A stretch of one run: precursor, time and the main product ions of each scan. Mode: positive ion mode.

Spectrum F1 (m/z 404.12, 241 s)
mz:
56.9664,89.9788,97.0301,110.9102,149.0468,150.0472,151.0260,151.0432,152.0262,167.0581,360.2418,361.2443,372.1011
abundance:
5,6,11,5,100,12,45,12,7,11,29,34,9

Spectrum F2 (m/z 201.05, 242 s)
mz:
55.0559,57.0716,57.9364,67.0559,69.0714,70.0749,71.9310,72.9388,88.0776,89.9744,96.9394,98.9860,101.9516,102.0937,108.0469,113.8758,113.9658,114.9502,114.9584,119.9624,127.0173,128.9529,130.9684,132.9608,137.9663,138.9746,148.9791,155.9768,158.9514,159.9485,160.9516,175.0352,176.9620,177.9594,178.9622,182.9642
abundance:
10,8,30,7,11,6,10,9,37,6,19,100,53,10,6,5,10,32,80,6,9,22,70,5,41,8,8,8,8,27,9,5,5,6,10,6

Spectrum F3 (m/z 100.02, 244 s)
mz:
53.0400,55.0558,56.9664,58.0302,58.0665,59.0506,69.0350,71.0506,72.8799,79.0558,81.0716,83.0509,83.0872
abundance:
5,100,78,6,9,25,18,9,4,11,47,43,54

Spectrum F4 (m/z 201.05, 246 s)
mz:
55.0556,57.0713,57.9363,67.0558,69.0714,70.0751,72.8811,72.9389,73.0662,74.0615,81.0716,85.9470,88.0775,89.0351,89.9765,95.0871,96.9393,98.9858,101.9516,102.0931,108.0463,113.9652,114.9500,114.9581,127.0172,128.9526,130.9685,137.9659,142.9784,155.9777,156.9849,158.9510,159.9481,160.9515,178.9624,182.9640
abundance:
15,31,38,10,16,8,9,12,7,11,8,8,91,8,9,13,28,90,66,37,32,14,36,100,12,38,89,79,10,14,13,14,38,33,11,13

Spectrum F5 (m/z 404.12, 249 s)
mz:
68.0231,72.8821,97.0302,149.0468,150.0473,151.0262,151.0438,152.0261,153.0229,167.0578,168.0591,169.0380,219.2645,329.0819,360.2427,361.2436,362.2390,372.1040
abundance:
4,4,7,100,26,50,9,6,6,7,5,5,4,6,35,20,9,5

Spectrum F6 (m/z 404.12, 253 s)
mz:
113.8726,149.0468,150.0457,151.0266,151.0436,152.0270,167.0577,169.0369,194.2491,360.2413,361.2440,372.0992
abundance:
8,100,20,57,10,8,8,8,7,16,33,9

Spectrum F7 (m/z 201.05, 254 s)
mz:
55.0556,57.0712,57.9362,67.0556,69.0713,71.9309,72.9388,74.0615,81.0716,83.0507,88.0774,93.0718,95.0872,96.9392,96.9628,98.9858,101.9516,102.0928,108.0463,109.1026,113.9655,114.9498,114.9580,116.1086,119.9619,128.9526,130.9681,137.9657,138.9742,155.9768,156.9849,158.9502,159.9479,160.9514,175.0348,182.9637
abundance:
12,32,26,22,26,28,18,13,11,7,69,7,10,37,7,81,50,25,40,19,25,52,84,8,19,25,100,79,7,10,12,8,50,20,8,11

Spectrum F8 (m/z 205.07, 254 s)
mz:
57.0713,72.9385,89.9751,121.0305,149.0253,150.0278
abundance:
18,4,3,17,100,5

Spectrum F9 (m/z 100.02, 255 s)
mz:
55.0558,56.9664,67.9424,69.0349,72.8803,79.0556,81.0714,83.0508,83.0871
abundance:
100,80,8,11,9,15,35,33,34

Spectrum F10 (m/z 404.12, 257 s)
mz:
66.9929,68.9826,97.0303,127.0369,149.0469,150.0474,151.0263,151.0444,167.0575,169.0366,360.2397,361.2434,362.2447
abundance:
5,5,9,5,100,34,38,11,12,7,47,30,10

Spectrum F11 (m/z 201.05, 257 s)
mz:
55.0556,56.9662,57.0712,57.9362,67.0557,69.0712,71.9308,72.9386,74.0617,75.0277,81.0713,83.0507,88.0775,95.0870,96.9391,98.9859,101.9516,102.0930,108.0459,113.9654,114.9498,114.9579,128.9524,130.9683,132.9604,137.9658,155.9766,156.9847,158.9498,159.9476,160.9508,160.9913,175.0343,177.9583,178.9621,182.9635
abundance:
24,8,32,36,12,25,14,15,12,7,30,8,77,13,42,79,50,31,34,24,62,100,15,72,8,84,23,13,11,51,27,10,8,25,10,13

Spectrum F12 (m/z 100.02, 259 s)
mz:
53.0400,55.0558,56.9664,58.0667,59.0505,69.0352,71.0505,79.0556,81.0714,83.0507,83.0873
abundance:
9,100,61,9,14,10,14,13,38,45,58

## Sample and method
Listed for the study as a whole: Bacteria, Fungi
Mass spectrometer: Q Exactive Plus
Material: building material coupon swab
Setting: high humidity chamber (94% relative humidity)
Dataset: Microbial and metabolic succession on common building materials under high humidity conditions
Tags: metabolomics, built environment
